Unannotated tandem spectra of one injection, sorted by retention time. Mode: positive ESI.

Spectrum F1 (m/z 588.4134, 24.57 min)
132.051 ; intensité 999
392.331 ; intensité 57
532.288 ; intensité 149
553.447 ; intensité 52
570.397 ; intensité 231
571.358 ; intensité 286

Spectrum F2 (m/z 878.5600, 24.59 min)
184.041 ; intensité 189
286.945 ; intensité 47
492.470 ; intensité 56
510.390 ; intensité 519
594.397 ; intensité 195
599.361 ; intensité 42
608.380 ; intensité 50
621.568 ; intensité 86
679.600 ; intensité 46
693.309 ; intensité 121
712.410 ; intensité 140
748.690 ; intensité 51
749.523 ; intensité 104
819.331 ; intensité 71
822.428 ; intensité 62
832.634 ; intensité 49
835.632 ; intensité 59
842.557 ; intensité 206
843.557 ; intensité 52
860.602 ; intensité 999
861.611 ; intensité 162
862.936 ; intensité 85

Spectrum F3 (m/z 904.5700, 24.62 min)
286.956 ; intensité 621
288.008 ; intensité 108
536.436 ; intensité 44
640.484 ; intensité 86
644.591 ; intensité 72
646.571 ; intensité 52
843.884 ; intensité 60
844.766 ; intensité 181
845.613 ; intensité 56
860.623 ; intensité 60
866.555 ; intensité 65
868.691 ; intensité 156
886.614 ; intensité 999
887.686 ; intensité 414

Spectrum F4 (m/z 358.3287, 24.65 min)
87.035 ; intensité 115
272.252 ; intensité 389
298.284 ; intensité 999
302.158 ; intensité 153
340.238 ; intensité 164

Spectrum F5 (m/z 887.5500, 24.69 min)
184.072 ; intensité 999
185.076 ; intensité 91
283.017 ; intensité 173
370.280 ; intensité 83
627.523 ; intensité 139

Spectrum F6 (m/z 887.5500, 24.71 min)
625.525 ; intensité 177
626.544 ; intensité 289
627.533 ; intensité 999
869.612 ; intensité 330

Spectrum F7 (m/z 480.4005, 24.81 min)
226.211 ; intensité 65
233.106 ; intensité 14
234.111 ; intensité 14
259.137 ; intensité 21
260.126 ; intensité 26
270.227 ; intensité 13
298.146 ; intensité 21
326.326 ; intensité 50
339.221 ; intensité 19
424.234 ; intensité 22
462.301 ; intensité 219
463.378 ; intensité 151
480.398 ; intensité 999

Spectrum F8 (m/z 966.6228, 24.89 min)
259.120 ; intensité 214
489.219 ; intensité 165
527.282 ; intensité 220
545.351 ; intensité 350
601.329 ; intensité 108
639.508 ; intensité 193
725.354 ; intensité 214
747.361 ; intensité 180
763.510 ; intensité 405
781.418 ; intensité 649
785.483 ; intensité 277
803.436 ; intensité 387
819.497 ; intensité 999
837.486 ; intensité 718
841.561 ; intensité 790
859.530 ; intensité 381
875.561 ; intensité 397
893.577 ; intensité 105
897.638 ; intensité 743
903.621 ; intensité 140
915.661 ; intensité 167
931.607 ; intensité 762

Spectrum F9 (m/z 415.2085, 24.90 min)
119.055 ; intensité 999
127.002 ; intensité 72
132.972 ; intensité 47
277.053 ; intensité 75
295.064 ; intensité 280
359.181 ; intensité 44
397.253 ; intensité 115

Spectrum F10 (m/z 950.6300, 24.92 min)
417.386 ; intensité 66
419.252 ; intensité 75
420.129 ; intensité 73
475.284 ; intensité 89
598.509 ; intensité 71
690.487 ; intensité 257
709.454 ; intensité 94
747.405 ; intensité 69
764.819 ; intensité 60
765.488 ; intensité 171
803.566 ; intensité 204
820.481 ; intensité 139
821.560 ; intensité 235
859.704 ; intensité 139
877.523 ; intensité 65
890.644 ; intensité 375
894.699 ; intensité 98
906.617 ; intensité 71
914.376 ; intensité 146
915.620 ; intensité 404
932.586 ; intensité 511
933.801 ; intensité 999

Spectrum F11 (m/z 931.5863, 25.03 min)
283.003 ; intensité 116
286.911 ; intensité 455
293.252 ; intensité 49
524.616 ; intensité 42
583.462 ; intensité 96
639.410 ; intensité 130
647.278 ; intensité 44
649.427 ; intensité 102
655.450 ; intensité 61
667.441 ; intensité 52
670.437 ; intensité 45
671.607 ; intensité 999
673.571 ; intensité 118
813.485 ; intensité 48
819.685 ; intensité 46
875.489 ; intensité 47
887.584 ; intensité 71
888.507 ; intensité 41
895.631 ; intensité 94
902.665 ; intensité 72
913.637 ; intensité 430
914.697 ; intensité 65

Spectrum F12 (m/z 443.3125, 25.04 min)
270.253 ; intensité 128
271.322 ; intensité 52
331.171 ; intensité 57
373.189 ; intensité 60
387.237 ; intensité 999
397.357 ; intensité 40
425.340 ; intensité 301
426.404 ; intensité 46

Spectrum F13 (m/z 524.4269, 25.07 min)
270.251 ; intensité 338
271.244 ; intensité 43
281.132 ; intensité 45
506.425 ; intensité 999
507.423 ; intensité 337

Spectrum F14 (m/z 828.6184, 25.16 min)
296.224 ; intensité 43
314.240 ; intensité 999
629.524 ; intensité 245
643.544 ; intensité 53
810.508 ; intensité 104

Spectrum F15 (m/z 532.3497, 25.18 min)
391.310 ; intensité 99
420.255 ; intensité 53
472.263 ; intensité 50
473.315 ; intensité 45
474.269 ; intensité 197
475.287 ; intensité 237
476.300 ; intensité 999
477.394 ; intensité 76
486.444 ; intensité 56
497.320 ; intensité 98
513.504 ; intensité 67
514.392 ; intensité 260
515.361 ; intensité 247

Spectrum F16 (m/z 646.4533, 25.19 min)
132.049 ; intensité 999
184.027 ; intensité 245
307.088 ; intensité 65
321.174 ; intensité 61
341.417 ; intensité 68
392.343 ; intensité 86
437.449 ; intensité 204
461.338 ; intensité 59
469.277 ; intensité 61
503.343 ; intensité 349
516.238 ; intensité 59
525.415 ; intensité 59
548.435 ; intensité 62
586.462 ; intensité 72
590.342 ; intensité 489
591.371 ; intensité 99
610.499 ; intensité 89
611.339 ; intensité 277
627.839 ; intensité 112
628.494 ; intensité 757
629.381 ; intensité 718
637.535 ; intensité 155

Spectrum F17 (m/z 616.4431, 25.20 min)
295.225 ; intensité 81
298.251 ; intensité 140
327.257 ; intensité 107
329.223 ; intensité 74
341.299 ; intensité 102
342.373 ; intensité 80
453.465 ; intensité 81
475.375 ; intensité 77
515.343 ; intensité 289
517.487 ; intensité 82
534.400 ; intensité 68
559.422 ; intensité 109
560.406 ; intensité 286
573.385 ; intensité 70
578.446 ; intensité 81
580.454 ; intensité 184
581.456 ; intensité 349
584.465 ; intensité 75
598.318 ; intensité 999
599.299 ; intensité 864
600.045 ; intensité 71
607.635 ; intensité 847

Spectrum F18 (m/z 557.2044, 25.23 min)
183.112 ; intensité 122
297.161 ; intensité 48
339.941 ; intensité 92
539.514 ; intensité 121
540.165 ; intensité 999

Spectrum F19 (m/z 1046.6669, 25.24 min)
309.720 ; intensité 149
471.451 ; intensité 197
596.435 ; intensité 215
617.519 ; intensité 197
657.968 ; intensité 194
661.445 ; intensité 149
684.334 ; intensité 175
756.066 ; intensité 202
763.611 ; intensité 161
808.785 ; intensité 164
861.486 ; intensité 199
892.713 ; intensité 163
907.641 ; intensité 152
914.043 ; intensité 284
952.579 ; intensité 139
984.224 ; intensité 221
986.833 ; intensité 141
1003.755 ; intensité 355
1004.565 ; intensité 196
1011.701 ; intensité 277
1028.953 ; intensité 999
1030.000 ; intensité 397

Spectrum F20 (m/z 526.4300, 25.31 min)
106.027 ; intensité 54
195.138 ; intensité 120
196.140 ; intensité 99
270.277 ; intensité 255
271.280 ; intensité 289
281.178 ; intensité 54
507.420 ; intensité 554
508.430 ; intensité 104
526.435 ; intensité 999

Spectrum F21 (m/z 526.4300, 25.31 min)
270.293 ; intensité 165
271.282 ; intensité 200
507.495 ; intensité 999
508.471 ; intensité 260

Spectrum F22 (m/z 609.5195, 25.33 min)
141.044 ; intensité 118
155.067 ; intensité 177
169.097 ; intensité 137
183.151 ; intensité 97
221.014 ; intensité 101
225.149 ; intensité 380
263.271 ; intensité 182
265.103 ; intensité 139
281.202 ; intensité 999
293.199 ; intensité 235
321.144 ; intensité 392
322.167 ; intensité 257
355.028 ; intensité 675
367.334 ; intensité 151
369.271 ; intensité 198
553.341 ; intensité 555
573.428 ; intensité 296
574.342 ; intensité 192
591.356 ; intensité 507
592.274 ; intensité 439
600.610 ; intensité 102
609.512 ; intensité 754

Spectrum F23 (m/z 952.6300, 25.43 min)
710.487 ; intensité 92
711.470 ; intensité 171
748.460 ; intensité 58
749.545 ; intensité 109
765.433 ; intensité 43
766.473 ; intensité 275
767.435 ; intensité 593
804.604 ; intensité 86
805.581 ; intensité 301
822.561 ; intensité 376
823.498 ; intensité 999
824.234 ; intensité 41
861.587 ; intensité 115
878.746 ; intensité 46
879.547 ; intensité 119
917.616 ; intensité 116

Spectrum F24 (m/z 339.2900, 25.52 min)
81.079 ; intensité 144
95.092 ; intensité 185
97.071 ; intensité 102
109.084 ; intensité 130
111.114 ; intensité 85
121.042 ; intensité 163
123.075 ; intensité 93
125.056 ; intensité 50
135.080 ; intensité 238
137.071 ; intensité 59
139.053 ; intensité 43
149.075 ; intensité 150
151.083 ; intensité 66
163.124 ; intensité 97
165.172 ; intensité 56
177.124 ; intensité 75
191.144 ; intensité 67
247.217 ; intensité 481
265.230 ; intensité 999
283.135 ; intensité 451
303.254 ; intensité 58
321.257 ; intensité 240

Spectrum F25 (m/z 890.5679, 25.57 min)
283.009 ; intensité 55
286.896 ; intensité 124
505.248 ; intensité 140
506.282 ; intensité 115
548.564 ; intensité 78
566.562 ; intensité 55
609.580 ; intensité 166
630.602 ; intensité 105
631.617 ; intensité 227
649.582 ; intensité 55
705.644 ; intensité 177
756.766 ; intensité 43
818.521 ; intensité 50
831.582 ; intensité 50
834.555 ; intensité 130
854.691 ; intensité 96
855.522 ; intensité 43
861.624 ; intensité 94
872.602 ; intensité 999
873.661 ; intensité 133

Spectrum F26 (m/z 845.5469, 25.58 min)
120.965 ; intensité 52
184.072 ; intensité 999
185.076 ; intensité 108
269.224 ; intensité 89
283.017 ; intensité 141
287.235 ; intensité 56
387.283 ; intensité 44
505.231 ; intensité 46
585.531 ; intensité 46

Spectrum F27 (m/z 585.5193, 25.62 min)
157.025 ; intensité 63
169.059 ; intensité 55
171.047 ; intensité 61
185.073 ; intensité 57
187.086 ; intensité 52
201.101 ; intensité 57
203.116 ; intensité 227
213.092 ; intensité 65
225.205 ; intensité 70
241.075 ; intensité 103
263.220 ; intensité 53
269.184 ; intensité 832
271.181 ; intensité 131
281.210 ; intensité 206
287.189 ; intensité 185
297.112 ; intensité 999
298.132 ; intensité 731
299.244 ; intensité 152
343.219 ; intensité 58
353.266 ; intensité 92
529.316 ; intensité 92
567.410 ; intensité 85

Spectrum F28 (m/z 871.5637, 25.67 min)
124.854 ; intensité 62
129.017 ; intensité 62
131.061 ; intensité 60
136.134 ; intensité 60
144.119 ; intensité 65
184.072 ; intensité 701
238.985 ; intensité 73
255.914 ; intensité 59
259.157 ; intensité 60
261.035 ; intensité 81
283.017 ; intensité 999
329.978 ; intensité 71
419.254 ; intensité 187
421.993 ; intensité 71
428.964 ; intensité 58
475.318 ; intensité 95
507.476 ; intensité 72
514.879 ; intensité 73
563.517 ; intensité 63
589.497 ; intensité 116
590.039 ; intensité 70
611.544 ; intensité 101

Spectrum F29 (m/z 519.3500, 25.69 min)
331.144 ; intensité 73
332.147 ; intensité 178
333.149 ; intensité 191
387.205 ; intensité 183
388.208 ; intensité 680
389.212 ; intensité 999
406.218 ; intensité 222
407.222 ; intensité 315
419.230 ; intensité 43
444.271 ; intensité 257
445.274 ; intensité 616
462.281 ; intensité 116
463.285 ; intensité 376
519.350 ; intensité 185

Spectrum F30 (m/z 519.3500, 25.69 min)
406.250 ; intensité 45
444.292 ; intensité 126
461.391 ; intensité 158
462.302 ; intensité 999
463.223 ; intensité 311
500.327 ; intensité 79

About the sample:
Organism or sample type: Homo sapiens
Instrument: LTQ Orbitrap Velos
Preparation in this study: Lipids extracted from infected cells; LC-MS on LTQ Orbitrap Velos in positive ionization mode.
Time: 0 h post-infection
Method: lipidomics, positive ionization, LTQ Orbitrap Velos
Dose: MOI 5
Material: cells
Treatment: mock infection
Strain: 2B4
Dataset: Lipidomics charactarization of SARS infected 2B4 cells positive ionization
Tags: proteomics
